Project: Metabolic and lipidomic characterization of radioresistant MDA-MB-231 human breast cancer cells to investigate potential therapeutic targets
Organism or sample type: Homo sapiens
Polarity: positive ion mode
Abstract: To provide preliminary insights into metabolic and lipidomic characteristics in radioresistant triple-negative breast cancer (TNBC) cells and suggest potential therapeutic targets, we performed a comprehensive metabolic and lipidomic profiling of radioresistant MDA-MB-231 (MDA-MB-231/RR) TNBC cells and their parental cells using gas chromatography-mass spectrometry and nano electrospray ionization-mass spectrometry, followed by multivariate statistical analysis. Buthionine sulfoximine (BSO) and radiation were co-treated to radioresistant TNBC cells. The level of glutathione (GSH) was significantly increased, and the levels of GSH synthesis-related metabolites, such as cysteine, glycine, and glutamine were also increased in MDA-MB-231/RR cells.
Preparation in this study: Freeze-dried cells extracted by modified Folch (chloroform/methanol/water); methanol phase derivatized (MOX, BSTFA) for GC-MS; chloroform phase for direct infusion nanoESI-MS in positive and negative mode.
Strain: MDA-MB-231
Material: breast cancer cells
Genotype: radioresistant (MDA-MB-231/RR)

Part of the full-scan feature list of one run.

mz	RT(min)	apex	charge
631.0	0.11	1.5e4	-
748.9	0.11	1.5e4	-
921.4	0.11	1.5e4	1
1068.6	0.11	1.5e4	1
841.0	0.11	1.2e4	-
625.3	0.11	2.6e4	-
792.4	0.11	2.0e4	-
564.2	0.11	1.8e4	-
686.3	0.11	1.8e4	-
616.6	0.11	1.6e4	-
830.6	0.11	1.5e4	-
825.8	0.11	1.5e4	-
944.9	0.11	1.3e4	-
669.4	0.11	1.3e4	-
1032.2	0.11	1.2e4	-
744.6	0.11	2.0e4	-
628.6	0.11	1.7e4	-
628.2	0.11	1.7e4	-
641.4	0.11	1.5e4	-
984.7	0.11	1.3e4	-
776.5	0.11	2.1e4	-
730.4	0.11	2.0e4	-
806.4	0.11	1.8e4	-
772.9	0.11	1.5e4	-
987.5	0.11	1.4e4	-
634.1	0.11	1.2e4	-
840.5	0.11	1.2e4	-
532.4	0.11	2.5e4	-
734.8	0.11	2.4e4	-
622.7	0.11	2.4e4	-
797.7	0.11	2.2e4	-
627.7	0.11	1.9e4	-
1088.6	0.11	1.7e4	-
522.5	0.11	1.4e4	-
983.3	0.11	1.3e4	1
593.7	0.12	2.5e4	-
563.3	0.12	2.4e4	-
850.7	0.12	1.6e4	-
827.1	0.12	1.6e4	-
566.8	0.12	1.5e4	-
1062.4	0.12	1.5e4	-
504.8	0.12	1.4e4	-
480.5	0.12	1.3e4	-
735.1	0.12	2.0e4	-
1055.7	0.12	2.0e4	-
598.7	0.12	1.7e4	-
827.9	0.12	1.5e4	-
843.4	0.12	1.5e4	-
1040.0	0.12	1.3e4	-
957.9	0.12	1.2e4	1
583.0	0.12	2.1e4	-
795.6	0.12	2.0e4	-
762.9	0.12	2.0e4	-
684.9	0.12	1.9e4	-
684.0	0.12	1.8e4	-
591.2	0.12	1.7e4	-
1070.4	0.12	1.7e4	-
631.2	0.12	1.7e4	-
658.1	0.12	1.5e4	-
1068.2	0.12	1.4e4	-
1019.8	0.12	1.4e4	-
752.5	0.12	1.3e4	-
605.5	0.12	1.3e4	-
959.9	0.12	1.3e4	-
837.8	0.12	1.2e4	-
576.6	0.12	2.6e4	-
772.6	0.12	2.5e4	-
790.1	0.12	2.2e4	-
591.8	0.12	1.9e4	-
639.8	0.12	1.7e4	-
632.5	0.12	1.5e4	-
830.6	0.12	1.4e4	-
484.3	0.12	1.3e4	-
656.4	0.12	1.3e4	-
807.7	0.12	1.2e4	-
783.6	0.12	2.5e4	-
835.9	0.12	1.9e4	-
1020.4	0.12	1.4e4	-
614.2	0.12	1.3e4	-
684.1	0.13	2.1e4	-
841.0	0.13	1.7e4	-
580.2	0.13	1.7e4	-
749.2	0.13	1.7e4	-
778.3	0.13	1.6e4	-
716.5	0.13	1.6e4	-
1020.9	0.13	1.5e4	-
754.5	0.13	1.4e4	-
823.8	0.13	1.3e4	-
749.6	0.13	1.2e4	-
721.4	0.13	2.2e4	-
1033.4	0.13	1.5e4	-
1043.2	0.13	1.5e4	1
982.9	0.13	1.3e4	1
671.5	0.13	1.2e4	-
985.3	0.13	2.5e4	-
806.4	0.13	1.9e4	-
842.7	0.13	1.9e4	-
1168.6	0.13	1.8e4	-
813.3	0.13	1.6e4	-
615.9	0.13	1.5e4	-
